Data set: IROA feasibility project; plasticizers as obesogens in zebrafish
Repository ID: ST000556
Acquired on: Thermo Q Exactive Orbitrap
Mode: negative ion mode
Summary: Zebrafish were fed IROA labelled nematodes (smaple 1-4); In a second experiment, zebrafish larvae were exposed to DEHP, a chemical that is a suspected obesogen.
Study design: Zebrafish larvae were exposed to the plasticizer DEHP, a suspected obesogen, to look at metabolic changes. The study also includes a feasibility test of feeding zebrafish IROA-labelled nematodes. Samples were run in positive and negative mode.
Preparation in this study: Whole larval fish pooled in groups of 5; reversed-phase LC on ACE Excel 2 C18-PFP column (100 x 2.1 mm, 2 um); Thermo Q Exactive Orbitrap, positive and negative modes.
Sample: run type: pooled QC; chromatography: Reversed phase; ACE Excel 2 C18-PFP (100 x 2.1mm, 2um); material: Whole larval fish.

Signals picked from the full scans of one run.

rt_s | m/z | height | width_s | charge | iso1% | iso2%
3 | 120.032 | 3.7e5 | 1 | - | - | -
3 | 134.047 | 9.5e4 | 1 | - | - | -
3 | 173.046 | 7.0e4 | 1 | - | - | -
3 | 248.973 | 2.6e5 | 1 | - | - | -
3 | 93.020 | 2.6e5 | 1 | - | - | -
3 | 163.908 | 1.5e5 | 1 | - | - | -
3 | 165.041 | 1.0e5 | 1 | - | - | -
3 | 90.009 | 6.1e4 | 1 | - | - | -
3 | 83.036 | 5.0e4 | 1 | - | - | -
4 | 82.954 | 1.9e5 | 1 | - | - | -
4 | 123.902 | 1.5e5 | 1 | - | - | -
4 | 116.928 | 9.4e4 | 1 | - | - | -
4 | 125.900 | 9.1e4 | 1 | - | - | -
4 | 135.971 | 5.8e4 | 1 | - | - | -
4 | 84.951 | 5.7e4 | 1 | - | - | -
4 | 102.956 | 3.0e5 | 1 | - | - | -
4 | 326.902 | 1.7e5 | 1 | - | - | -
4 | 248.961 | 1.2e5 | 1 | - | - | -
4 | 104.954 | 1.2e5 | 1 | - | - | -
4 | 248.887 | 9.8e4 | 1 | - | - | -
4 | 141.934 | 7.4e4 | 1 | - | - | -
4 | 316.874 | 5.8e4 | 1 | - | - | -
4 | 167.871 | 5.7e4 | 1 | - | - | -
4 | 143.939 | 4.1e5 | 1 | - | - | -
4 | 144.943 | 4.1e5 | 1 | - | - | -
4 | 128.878 | 4.0e5 | 1 | - | - | -
4 | 180.973 | 3.5e5 | 1 | - | - | -
4 | 240.910 | 3.4e5 | 1 | 1 | 6 | -
4 | 96.969 | 2.8e5 | 31 | - | - | -
4 | 316.802 | 2.3e5 | 1 | - | - | -
4 | 154.974 | 2.1e5 | 1 | - | - | -
4 | 408.787 | 2.0e5 | 1 | - | - | -
4 | 334.862 | 1.6e5 | 1 | - | - | -
4 | 189.931 | 1.6e5 | 2 | - | - | -
4 | 178.978 | 1.6e5 | 1 | - | - | -
4 | 298.835 | 1.6e5 | 1 | - | - | -
4 | 145.942 | 1.4e5 | 1 | - | - | -
4 | 196.894 | 1.4e5 | 1 | - | - | -
4 | 318.798 | 1.4e5 | 1 | - | - | -
4 | 137.024 | 1.3e5 | 1 | - | - | -
4 | 121.029 | 1.2e5 | 1 | - | - | -
4 | 476.775 | 1.2e5 | 1 | - | - | -
4 | 198.936 | 1.2e5 | 32 | - | - | -
4 | 306.868 | 1.2e5 | 1 | - | - | -
4 | 262.858 | 1.1e5 | 1 | - | - | -
4 | 92.919 | 1.1e5 | 1 | - | - | -
4 | 376.849 | 1.1e5 | 1 | - | - | -
4 | 404.845 | 1.1e5 | 1 | - | - | -
4 | 174.865 | 1.0e5 | 1 | - | - | -
4 | 148.919 | 9.6e4 | 1 | - | - | -
4 | 482.790 | 9.5e4 | 1 | - | - | -
4 | 147.939 | 9.3e4 | 1 | - | - | -
4 | 206.973 | 8.9e4 | 1 | - | - | -
4 | 472.835 | 8.9e4 | 1 | - | - | -
4 | 388.874 | 8.7e4 | 1 | - | - | -
4 | 178.904 | 8.1e4 | 1 | - | - | -
4 | 335.861 | 7.9e4 | 1 | - | - | -
4 | 152.978 | 7.8e4 | 1 | - | - | -
4 | 164.957 | 7.7e4 | 1 | - | - | -
4 | 203.937 | 7.3e4 | 2 | - | - | -
4 | 333.859 | 7.2e4 | 1 | - | - | -
4 | 130.875 | 6.7e4 | 1 | - | - | -
4 | 168.876 | 6.2e4 | 1 | - | - | -
4 | 197.889 | 5.9e4 | 1 | - | - | -
4 | 100.953 | 5.8e4 | 1 | - | - | -
4 | 134.915 | 5.8e4 | 1 | - | - | -
4 | 177.900 | 5.7e4 | 1 | - | - | -
4 | 194.924 | 5.7e4 | 1 | - | - | -
4 | 300.832 | 5.4e4 | 1 | - | - | -
4 | 124.886 | 5.4e4 | 1 | - | - | -
4 | 133.910 | 5.4e4 | 1 | - | - | -
4 | 340.834 | 5.4e4 | 1 | - | - | -
4 | 238.891 | 5.3e4 | 4 | - | - | -
4 | 111.020 | 8.5e4 | 2 | - | - | -
4 | 152.046 | 6.9e4 | 1 | - | - | -
4 | 123.020 | 6.6e4 | 2 | - | - | -
4 | 116.035 | 6.3e4 | 1 | - | - | -
5 | 83.024 | 3.8e5 | 2 | - | - | -
5 | 144.923 | 1.9e5 | 1 | - | - | -
5 | 130.014 | 1.5e5 | 7 | - | - | -
5 | 84.009 | 1.3e5 | 7 | - | - | -
5 | 185.913 | 6.3e4 | 1 | - | - | -
5 | 129.936 | 5.9e4 | 1 | - | - | -
5 | 124.028 | 5.5e4 | 2 | - | - | -
5 | 99.019 | 5.3e4 | 5 | - | - | -
5 | 232.902 | 4.5e5 | 1 | - | - | -
5 | 322.898 | 2.3e5 | 1 | - | - | -
5 | 178.884 | 1.8e5 | 1 | - | - | -
5 | 103.003 | 1.4e5 | 9 | - | - | -
5 | 160.918 | 1.1e5 | 1 | - | - | -
5 | 75.008 | 7.9e4 | 31 | - | - | -
5 | 171.910 | 6.5e4 | 1 | - | - | -
5 | 173.926 | 5.6e4 | 2 | - | - | -
5 | 148.025 | 5.2e4 | 28 | - | - | -
5 | 92.025 | 5.5e4 | 2 | - | - | -
5 | 197.807 | 1.3e5 | 3 | - | - | -
5 | 195.811 | 1.1e5 | 3 | - | - | -
5 | 199.805 | 6.4e4 | 3 | - | - | -
7 | 92.025 | 1.0e5 | 2 | 1 | 4 | -
7 | 146.946 | 5.9e4 | 18 | - | - | -
7 | 80.974 | 5.1e4 | 20 | - | - | -
8 | 83.024 | 1.4e5 | 6 | - | - | -
8 | 89.075 | 7.8e4 | 2 | - | - | -
8 | 92.025 | 1.1e5 | 2 | - | - | -
8 | 72.992 | 3.1e5 | 30 | - | - | -
9 | 88.965 | 1.0e5 | 4 | - | - | -
10 | 85.004 | 4.2e5 | 35 | - | - | -
10 | 92.025 | 1.1e5 | 2 | - | - | -
10 | 89.075 | 7.7e4 | 2 | - | - | -
10 | 103.014 | 6.3e4 | 29 | - | - | -
11 | 89.075 | 7.9e4 | 1 | - | - | -
12 | 92.025 | 9.2e4 | 3 | - | - | -
12 | 88.901 | 5.3e4 | 5 | - | - | -
12 | 88.003 | 2.3e5 | 12 | - | - | -
12 | 89.009 | 9.9e4 | 11 | - | - | -
13 | 88.965 | 1.0e5 | 4 | - | - | -
13 | 88.983 | 1.7e5 | 10 | - | - | -
14 | 89.075 | 1.2e5 | 1 | - | - | -
14 | 88.965 | 1.1e5 | 5 | - | - | -
14 | 88.899 | 9.0e4 | 1 | - | - | -
15 | 92.025 | 7.9e4 | 8 | - | - | -
16 | 112.999 | 5.1e4 | 29 | - | - | -
17 | 88.899 | 6.2e4 | 2 | - | - | -
17 | 128.980 | 5.3e4 | 29 | - | - | -
18 | 89.074 | 6.8e4 | 2 | - | - | -
18 | 88.983 | 1.8e5 | 10 | - | - | -
22 | 90.992 | 1.9e5 | 19 | - | - | -
22 | 89.075 | 9.9e4 | 2 | - | - | -
22 | 88.901 | 5.7e4 | 1 | - | - | -
23 | 88.899 | 8.0e4 | 3 | - | - | -
25 | 89.075 | 8.0e4 | 2 | - | - | -
26 | 88.901 | 5.5e4 | 3 | - | - | -
27 | 156.975 | 2.5e5 | 30 | - | - | -
27 | 88.965 | 1.2e5 | 14 | - | - | -
27 | 186.965 | 5.4e4 | 29 | - | - | -
28 | 176.936 | 5.4e4 | 31 | - | - | -
29 | 88.983 | 2.0e5 | 7 | - | - | -
30 | 90.992 | 2.1e5 | 13 | - | - | -
30 | 88.003 | 1.8e5 | 14 | - | - | -
30 | 84.990 | 9.4e4 | 29 | - | - | -
30 | 117.986 | 7.4e4 | 32 | - | - | -
30 | 178.984 | 6.4e4 | 29 | - | - | -
31 | 134.994 | 6.4e4 | 24 | - | - | -
31 | 118.998 | 2.8e5 | 33 | - | - | -
32 | 228.959 | 1.2e5 | 29 | - | - | -
32 | 312.942 | 1.1e5 | 29 | - | - | -
33 | 89.010 | 1.1e5 | 21 | - | - | -
33 | 89.075 | 9.1e4 | 2 | - | - | -
33 | 88.899 | 7.0e4 | 2 | - | - | -
33 | 88.966 | 1.0e5 | 2 | - | - | -
33 | 89.076 | 6.4e4 | 2 | - | - | -
33 | 96.960 | 5.1e4 | 30 | - | - | -
33 | 201.968 | 5.3e4 | 30 | - | - | -
33 | 220.939 | 2.7e5 | 30 | - | - | -
34 | 162.839 | 1.6e5 | 1 | - | - | -
34 | 160.842 | 1.6e5 | 1 | - | - | -
34 | 164.836 | 5.2e4 | 1 | - | - | -
35 | 170.871 | 5.8e4 | 3 | - | - | -
35 | 150.947 | 1.0e5 | 3 | - | - | -
35 | 246.958 | 1.9e5 | 3 | - | - | -
35 | 318.942 | 7.3e4 | 3 | 1 | 26 | -
35 | 418.892 | 3.5e5 | 2 | 1 | 21 | 18
35 | 157.963 | 2.1e5 | 3 | - | - | -
35 | 148.950 | 2.0e5 | 3 | - | - | -
35 | 164.927 | 1.8e5 | 3 | - | - | -
35 | 128.967 | 1.2e5 | 3 | - | - | -
35 | 244.963 | 1.0e5 | 3 | - | - | -
35 | 278.908 | 8.9e4 | 3 | 1 | 24 | 61
35 | 166.924 | 6.6e4 | 3 | - | - | -
35 | 398.884 | 5.5e4 | 2 | - | - | -
35 | 532.875 | 5.4e4 | 2 | - | - | -
36 | 402.917 | 3.7e5 | 2 | 1 | 37 | 35
36 | 274.956 | 3.1e5 | 2 | - | - | -
36 | 400.901 | 1.4e5 | 2 | 1 | 32 | -
36 | 89.075 | 5.9e4 | 1 | - | - | -
36 | 524.862 | 5.9e4 | 3 | 1 | 24 | -
36 | 390.877 | 5.6e4 | 2 | - | - | -
36 | 216.929 | 1.6e5 | 3 | 1 | 5 | -
36 | 434.870 | 1.2e5 | 2 | 1 | 6 | -
36 | 374.900 | 9.1e4 | 2 | - | - | -
36 | 508.887 | 8.5e4 | 3 | 1 | 26 | -
36 | 284.905 | 6.4e4 | 2 | - | - | -
36 | 88.899 | 5.3e4 | 2 | - | - | -
36 | 172.940 | 4.2e5 | 3 | 1 | 4 | -
36 | 270.943 | 2.8e5 | 3 | 1 | 30 | 30
36 | 330.910 | 1.6e5 | 2 | - | - | -
36 | 264.926 | 1.1e5 | 2 | 1 | 18 | -
36 | 386.940 | 1.1e5 | 2 | - | - | -
36 | 416.879 | 1.0e5 | 2 | 1 | 29 | -
36 | 346.888 | 7.7e4 | 3 | - | - | -
36 | 328.893 | 5.1e4 | 2 | - | - | -
36 | 302.899 | 1.9e5 | 3 | - | - | -
36 | 178.948 | 9.0e4 | 3 | - | - | -
36 | 370.804 | 8.3e4 | 2 | 2 | 24 | -
36 | 88.966 | 6.7e4 | 3 | - | - | -
36 | 387.941 | 5.3e4 | 2 | - | - | -
37 | 314.335 | 2.9e5 | 2 | 1 | 6 | -
37 | 330.822 | 1.7e5 | 2 | - | - | -
37 | 289.845 | 1.3e5 | 1 | 2 | 20 | -
37 | 297.833 | 1.2e5 | 1 | - | - | -
